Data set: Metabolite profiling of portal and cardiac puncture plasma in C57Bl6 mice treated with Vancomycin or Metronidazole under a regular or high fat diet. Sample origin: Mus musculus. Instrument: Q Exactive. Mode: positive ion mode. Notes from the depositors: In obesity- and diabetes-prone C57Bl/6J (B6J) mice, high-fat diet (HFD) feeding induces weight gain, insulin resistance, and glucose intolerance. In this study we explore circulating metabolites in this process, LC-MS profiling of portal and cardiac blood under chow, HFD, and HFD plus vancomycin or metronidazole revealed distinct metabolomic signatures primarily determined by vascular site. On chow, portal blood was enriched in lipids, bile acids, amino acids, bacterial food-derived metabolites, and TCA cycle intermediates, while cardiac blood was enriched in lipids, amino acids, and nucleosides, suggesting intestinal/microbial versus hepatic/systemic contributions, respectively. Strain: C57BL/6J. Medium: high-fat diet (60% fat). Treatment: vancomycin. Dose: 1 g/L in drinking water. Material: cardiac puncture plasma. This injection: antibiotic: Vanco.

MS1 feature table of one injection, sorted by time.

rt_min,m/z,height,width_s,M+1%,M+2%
7.89,162.075,1.9e5,21,-,-
7.90,90.976,4.4e5,5,-,-
7.90,105.110,4.6e5,4,-,-
7.91,100.111,1.9e5,20,-,-
7.91,84.911,1.9e5,5,-,-
7.91,189.051,1.9e5,5,-,-
7.92,145.169,2.0e5,21,-,-
7.93,532.277,1.6e6,3,27,-
7.93,482.321,1.5e6,5,26,5
7.93,244.153,2.5e5,3,18,-
7.93,697.332,1.9e5,3,34,-
7.93,520.277,5.4e5,3,24,7
7.93,144.981,4.7e5,9,-,-
7.93,645.320,2.5e5,3,28,-
7.93,516.303,1.4e6,3,27,-
7.94,165.966,1.0e6,1,5,18
7.94,629.346,8.7e5,3,30,-
7.94,504.303,6.6e5,3,21,-
7.94,562.323,3.1e5,6,-,-
7.94,627.330,3.1e5,2,32,-
7.94,103.130,2.8e5,22,-,-
7.94,653.346,2.5e5,5,-,-
7.94,142.947,2.1e5,12,-,-
7.94,421.256,2.1e5,3,-,-
7.94,316.173,1.8e5,5,19,-
7.94,646.120,2.2e5,3,22,-
7.94,344.981,1.8e5,3,-,-
7.95,202.117,2.5e6,7,-,-
7.95,372.049,8.9e5,3,9,8
7.95,313.033,8.1e5,4,11,-
7.95,329.007,6.0e5,3,9,11
7.95,535.092,2.6e5,3,-,-
7.95,689.160,1.9e5,3,23,-
7.95,356.075,2.1e6,3,11,2
7.95,261.020,5.3e5,3,8,7
7.95,578.133,3.0e5,3,19,-
7.95,492.306,2.3e5,4,33,-
7.96,149.992,2.3e6,4,3,8
7.96,467.105,4.4e5,3,19,-
7.96,131.081,2.0e5,4,-,-
7.96,492.213,1.8e5,4,44,-
7.96,520.314,7.8e5,3,31,11
7.96,615.367,4.9e5,3,31,-
7.96,522.353,3.9e5,5,-,-
7.96,203.121,2.3e5,6,-,-
7.97,504.339,1.8e6,3,28,4
7.97,120.101,1.4e6,3,-,-
7.97,245.047,1.2e6,3,7,-
7.97,370.049,2.8e5,6,-,-
7.97,786.593,2.5e5,6,49,24
7.97,758.562,2.3e5,5,52,-
7.97,91.058,2.0e6,3,14,-
7.97,114.091,4.2e5,2,-,-
7.97,546.350,4.0e5,5,-,-
7.98,468.305,2.8e6,4,26,4
7.98,348.068,1.7e6,6,12,-
7.98,601.316,3.1e5,3,28,-
7.98,490.287,1.5e6,3,23,-
7.98,156.016,1.4e6,3,3,7
7.98,512.332,8.7e5,4,27,-
7.98,534.313,6.0e5,3,29,-
7.99,118.060,1.5e6,2,4,-
7.99,550.287,3.9e5,3,24,11
7.99,506.261,8.7e5,4,25,-
7.99,140.042,5.8e5,3,2,-
8.00,445.285,2.3e5,4,49,-
8.00,104.070,1.8e5,4,-,-
8.01,474.288,2.8e5,10,45,-
8.01,355.279,8.6e5,4,17,-
8.01,487.296,4.2e5,5,41,-
8.02,114.091,1.2e6,4,-,-
8.02,304.173,1.1e6,5,-,-
8.02,126.091,3.8e5,1,-,-
8.02,106.086,3.5e5,4,6,-
8.03,305.176,1.9e5,5,-,-
8.03,126.091,6.0e5,3,9,-
8.03,139.122,2.7e5,21,-,-
8.03,134.117,2.5e5,4,-,-
8.04,143.117,9.5e5,4,7,-
8.04,171.184,5.1e5,35,-,-
8.04,143.153,3.8e5,62,7,-
8.04,173.077,3.3e5,13,7,-
8.04,217.103,2.1e5,13,-,-
8.04,270.108,2.1e5,2,-,-
8.05,120.002,4.1e5,1,-,-
8.05,254.134,3.2e5,3,-,-
8.06,429.243,1.9e5,4,23,-
8.06,167.012,1.9e5,15,-,-
8.06,75.099,5.9e5,6,-,-
8.06,334.257,4.2e5,4,18,-
8.07,204.675,2.1e5,3,29,-
8.07,541.817,2.0e5,3,-,-
8.07,302.194,3.3e5,4,20,-
8.07,170.020,1.9e5,3,-,-
8.07,542.318,6.3e5,4,28,-
8.07,135.976,2.9e5,4,-,-
8.07,362.214,2.8e5,3,19,-
8.08,154.046,4.0e5,3,-,-
8.08,562.322,2.5e5,5,-,-
8.08,391.120,7.9e5,3,20,5
8.08,208.971,7.2e5,3,7,-
8.08,354.136,2.6e5,3,17,-
8.09,120.002,1.2e6,2,-,-
8.09,518.318,1.0e6,5,26,-
8.09,87.055,8.3e5,4,-,-
8.09,347.031,5.9e5,3,-,-
8.09,192.997,2.5e6,3,4,7
8.09,485.092,7.6e5,2,12,-
8.09,134.044,3.9e5,8,-,-
8.09,636.322,3.8e5,3,29,-
8.09,302.157,3.4e5,3,18,-
8.09,501.066,2.6e5,2,19,-
8.09,544.336,2.4e5,5,33,-
8.09,274.036,2.1e5,4,-,-
8.10,90.054,2.0e6,2,-,-
8.10,331.057,1.0e6,3,10,-
8.10,175.082,9.2e5,2,6,-
8.10,625.331,6.4e5,3,59,-
8.10,116.033,4.3e5,4,-,-
8.10,633.318,2.5e5,3,55,-
8.10,428.071,2.0e5,3,-,-
8.10,780.544,1.9e5,4,41,-
8.10,152.067,9.1e5,2,7,-
8.10,546.350,3.7e5,5,-,-
8.10,647.313,3.2e5,4,67,-
8.10,174.049,2.4e5,3,-,-
8.11,213.037,8.6e5,3,6,8
8.11,197.063,4.8e5,3,11,-
8.11,636.824,2.4e5,3,-,-
8.11,427.300,3.6e5,5,33,-
8.11,120.002,1.2e6,3,3,-
8.13,76.075,2.0e6,1,-,-
8.13,345.136,8.8e5,3,17,4
8.13,214.084,1.8e5,2,-,-
8.14,496.301,4.7e5,10,52,-
8.15,110.026,8.8e5,2,3,4
8.16,151.143,1.5e6,3,6,-
8.17,509.308,2.4e5,4,47,-
8.18,147.068,1.2e6,4,-,-
8.18,101.070,1.6e6,1,-,-
8.18,171.148,1.0e6,17,-,-
8.18,203.113,5.6e5,3,-,-
8.18,543.113,1.8e5,2,-,-
8.19,192.042,2.2e5,2,-,-
8.19,207.013,1.3e6,6,-,-
8.19,127.049,5.4e5,3,-,-
8.19,186.028,3.2e5,5,-,-
8.19,222.987,2.8e5,5,-,-
8.19,70.065,1.3e6,1,-,-
8.19,244.585,8.1e5,3,41,-
8.19,170.055,6.3e5,4,-,-
8.19,168.005,5.4e5,5,-,-
8.19,153.034,3.3e5,4,-,-
8.19,272.206,2.8e5,3,-,-
8.19,375.062,2.7e5,4,-,-
8.19,126.054,2.3e5,19,-,-
8.19,128.070,1.8e5,11,-,-
8.20,167.021,2.1e6,5,7,8
8.20,247.165,1.2e6,10,15,-
8.20,302.157,6.4e5,3,-,-
8.20,239.147,2.9e5,19,-,-
8.20,148.073,2.3e6,3,3,-
8.20,488.164,1.3e6,3,28,-
8.20,171.075,9.7e5,4,-,-
8.20,359.088,6.5e5,7,-,-
8.20,526.120,2.9e5,3,-,-
8.20,300.199,1.8e5,2,-,-
8.20,124.086,1.8e5,5,-,-
8.21,191.039,3.0e6,6,-,-
8.21,101.070,2.3e6,3,7,-
8.21,315.125,1.5e6,5,12,-
8.21,131.046,4.0e5,3,-,-
8.21,695.186,1.9e5,3,-,-
8.21,527.139,5.0e5,5,-,-
8.21,510.146,2.2e5,5,-,-
8.21,193.057,2.0e5,5,-,-
8.22,219.096,7.6e5,3,-,-
8.22,337.107,6.8e5,5,-,-
8.22,129.065,2.5e5,3,-,-
8.22,556.392,1.8e5,3,-,-
8.22,132.101,1.5e6,4,-,-
8.23,159.989,1.8e5,4,-,-
8.23,203.138,1.8e6,3,11,-
8.23,231.132,2.9e5,3,-,-
8.24,104.106,1.9e6,1,-,-
8.25,240.100,4.8e5,4,-,-
8.25,506.204,2.8e5,2,-,-
8.25,160.033,7.2e5,3,-,-
8.25,512.331,2.7e5,3,27,-
8.26,138.052,8.6e5,3,-,-
8.26,475.197,1.8e5,2,-,-
8.26,222.015,2.7e5,5,-,-
8.26,534.313,2.0e5,2,-,-
8.27,217.128,5.1e5,3,5,-
8.27,114.066,2.3e5,5,-,-
8.27,172.058,1.3e6,3,20,-
8.27,180.571,2.9e5,3,27,-
8.27,449.128,2.5e5,3,20,-
8.28,382.116,7.7e5,2,22,-
8.28,220.018,6.2e5,4,9,-
8.28,276.178,4.6e5,3,15,-
8.28,719.261,2.2e5,2,38,-
8.28,398.090,1.1e6,2,18,11
8.28,186.057,7.9e5,3,11,-
8.28,518.815,4.1e5,6,-,-
8.29,174.148,2.1e5,4,-,-
8.32,100.075,2.6e5,7,-,-
8.34,207.205,1.1e6,3,11,-
8.34,243.181,1.0e6,4,-,-
8.34,245.179,4.1e5,3,-,-
8.34,148.113,2.0e5,6,-,-
8.34,105.103,1.9e6,4,-,-
8.35,199.156,3.0e5,5,-,-
8.35,90.976,2.2e5,12,-,-
8.39,173.077,1.8e5,5,-,-
8.40,540.327,1.1e6,6,-,-
8.40,357.294,9.8e5,3,15,-
8.40,385.289,7.2e5,3,21,-
8.41,276.142,1.3e6,3,16,-
8.41,379.173,2.4e5,3,-,-
8.41,541.330,2.1e5,6,36,-
8.41,540.829,6.8e5,5,11,-
8.41,288.142,3.7e5,3,-,-
8.42,188.977,3.0e5,15,-,-
8.43,375.713,8.0e5,4,37,-
8.43,87.078,1.8e5,2,-,-
8.44,163.122,7.0e5,4,-,-
8.44,202.074,5.0e5,1,-,-
8.44,438.176,3.8e5,4,-,-
8.44,185.988,3.0e5,14,-,-
8.44,186.980,1.9e6,15,-,-
8.44,547.264,1.2e6,4,23,-
8.44,678.330,9.5e5,4,31,-
8.44,307.108,3.9e5,4,-,-
8.44,152.021,3.3e5,8,-,-
8.44,142.990,2.7e5,15,-,-
8.44,275.026,2.7e5,3,-,-
8.45,234.000,7.5e5,3,-,-
8.45,525.282,5.7e5,3,14,-
8.45,72.055,2.2e5,2,-,-
8.45,286.122,2.1e5,4,-,-
8.45,176.040,6.4e5,5,-,-
8.45,301.099,3.6e5,5,-,-
8.45,126.054,2.0e5,17,-,-
8.45,496.336,2.0e5,6,-,-
8.46,155.061,1.1e6,5,-,-
8.46,114.066,1.0e6,6,-,-
8.46,417.198,6.0e5,5,-,-
8.46,432.168,3.2e5,4,-,-
8.46,235.995,2.6e5,2,-,-
8.46,155.055,2.6e5,5,-,-
8.46,167.153,2.4e5,21,-,-
8.46,87.078,2.3e5,1,-,-
8.46,394.212,2.2e5,2,-,-
8.46,163.964,2.0e5,6,-,-
8.46,612.796,2.0e5,3,-,-
8.46,264.141,4.6e5,5,-,-
8.46,743.863,1.9e5,2,-,-
8.46,143.958,8.1e5,14,-,-
8.46,180.571,4.4e5,4,-,-
8.47,347.147,5.7e5,5,-,-
8.47,145.954,4.8e5,12,-,-
8.47,172.030,3.8e5,8,-,-
8.47,334.183,3.5e5,3,-,-
8.47,172.058,3.4e5,3,-,-
8.47,205.081,6.1e5,4,-,-
8.47,141.982,3.8e5,12,-,-
8.49,145.169,2.6e5,33,-,-
8.50,123.080,2.5e5,27,-,-
8.50,491.204,3.6e5,3,26,-
8.50,360.135,2.2e6,5,22,2
8.50,257.201,6.7e5,4,34,-
8.50,518.314,2.3e5,6,37,-
8.50,583.399,2.0e5,4,-,-
8.51,189.122,1.3e6,4,-,-
8.51,116.070,5.8e5,6,-,-
8.51,190.117,2.8e5,3,-,-
8.51,113.070,2.3e5,5,-,-
8.52,198.084,3.0e6,3,6,-
8.52,292.203,6.8e5,4,6,-
8.52,220.065,3.0e5,3,-,-
8.52,329.152,2.4e5,2,-,-
8.52,177.099,2.1e5,4,-,-
8.53,562.339,1.3e6,7,52,-
8.53,214.058,4.9e5,3,8,-
8.53,131.533,2.8e5,7,-,-
8.54,173.077,2.7e5,4,-,-
8.54,241.057,2.4e5,2,-,-
8.54,292.705,2.2e5,3,-,-
8.54,387.305,1.9e5,4,21,-
8.55,146.080,8.9e5,4,5,-
8.55,140.995,8.7e5,15,4,-
8.55,245.074,5.6e5,14,-,-
8.55,228.006,2.8e5,10,-,-
8.55,141.958,3.0e6,1,2,-
8.55,162.075,9.2e5,3,-,-
8.55,159.968,8.9e5,1,-,-
8.55,342.137,6.9e5,1,16,-
8.55,139.987,6.5e5,14,-,-
8.55,144.981,5.5e5,52,6,72
8.55,303.881,4.5e5,1,-,-
8.55,181.987,4.3e5,9,-,-
8.55,111.020,3.9e5,12,-,-
8.55,161.969,3.4e5,14,-,-
8.55,494.809,2.7e5,1,-,-
8.55,162.111,2.5e5,2,-,-
8.55,140.961,2.3e5,10,-,-
8.55,110.019,2.0e5,1,-,-
8.55,158.960,2.0e5,3,-,-
8.56,102.127,3.1e6,9,-,-
8.56,226.011,7.1e5,10,9,-
8.57,118.085,5.2e5,6,6,-
8.58,114.066,8.4e5,3,-,-
8.58,208.117,2.2e5,2,-,-
8.58,183.988,2.0e5,2,-,-
8.58,180.086,1.9e5,3,-,-
8.59,154.066,3.1e5,4,16,-
8.60,288.103,4.3e5,3,19,-
8.60,144.555,2.9e5,4,-,-
8.60,153.570,1.3e6,2,-,-
8.60,343.085,1.0e6,3,17,9
8.60,327.111,8.1e5,3,18,5
8.60,540.327,2.6e5,6,47,-
8.61,198.086,4.1e5,3,13,-
8.61,196.153,2.3e5,11,-,-
8.61,194.095,2.1e5,4,21,-
8.61,131.533,1.8e5,4,-,-
8.63,128.018,4.3e5,1,-,-
8.63,216.062,9.3e5,3,6,-
8.63,255.089,3.6e5,4,-,-
8.64,221.168,1.6e6,3,24,-
8.64,262.126,4.0e5,4,-,-
8.64,144.101,2.1e5,5,-,-
8.65,116.070,3.4e5,16,-,-
8.66,584.352,1.5e6,8,59,-
8.66,245.159,4.5e5,4,11,-
8.66,253.182,3.1e5,4,-,-
8.67,104.106,1.3e6,2,-,-
8.67,130.016,1.0e6,2,-,-
8.67,112.005,8.9e5,2,4,-
8.68,256.211,7.1e5,3,15,-
8.68,173.200,2.5e5,26,-,-
8.68,176.127,2.1e5,3,-,-
8.68,192.061,2.9e6,6,5,14
8.68,94.545,2.8e5,2,-,-
8.68,100.111,1.9e5,16,-,-
8.69,171.042,7.2e5,6,17,-
8.69,261.142,6.5e5,4,-,-
8.69,284.205,3.4e5,6,35,-
8.69,112.005,1.1e6,5,-,-
8.69,114.558,4.7e5,5,-,-
8.70,82.537,6.6e5,5,-,-
8.70,94.545,3.1e5,4,-,-
8.70,268.958,2.8e5,5,30,30
8.70,193.061,2.7e5,4,-,-
8.70,241.998,2.2e6,4,21,25
8.70,244.211,1.5e6,4,11,-
8.70,129.019,1.1e6,5,12,-
8.70,111.009,9.8e5,5,7,-
8.70,170.045,5.2e5,6,-,-
8.70,223.987,4.9e5,5,27,30
8.70,123.040,4.4e5,5,-,-
8.70,177.995,2.2e5,6,-,-
8.71,102.127,3.0e6,2,-,-
8.71,276.117,6.0e5,5,-,-
8.71,146.029,5.5e5,7,17,19
8.71,291.974,4.3e5,5,-,-
8.71,82.013,3.9e5,5,-,-
8.71,355.977,2.4e5,3,-,-
8.71,155.029,1.8e5,5,-,-
8.71,94.044,2.2e6,5,-,-
8.71,205.119,8.6e5,2,-,-
8.71,95.043,3.5e5,3,-,-
8.73,85.028,8.6e5,4,-,-
8.73,170.048,2.0e5,5,-,-
8.73,205.120,1.4e6,3,-,-
8.74,145.049,6.5e5,4,-,-
8.74,226.103,9.7e5,3,-,-
8.74,167.030,2.5e5,2,-,-
8.75,196.153,2.4e5,9,-,-
8.75,129.065,7.6e5,4,-,-
8.75,187.022,1.8e5,2,-,-
8.76,606.867,8.4e5,8,12,-
8.76,114.054,4.1e5,19,-,-
8.76,239.147,2.4e5,25,-,-
8.76,102.127,3.0e6,1,-,-
8.76,151.096,4.8e5,32,-,-
8.76,306.152,3.6e5,3,-,-
8.76,293.188,2.4e5,1,-,-
8.76,330.145,3.9e5,4,-,-
8.77,248.147,1.3e6,4,10,-
8.77,148.132,3.8e5,3,-,-
8.78,272.206,1.9e5,4,-,-
8.78,217.103,1.8e5,10,-,-
8.79,166.052,3.1e6,6,6,5
8.79,262.163,2.0e6,4,13,-
8.79,245.159,1.8e5,3,-,-
8.80,102.127,3.0e6,5,-,-
8.80,606.365,1.4e6,9,27,-
8.81,84.959,5.2e5,2,-,-
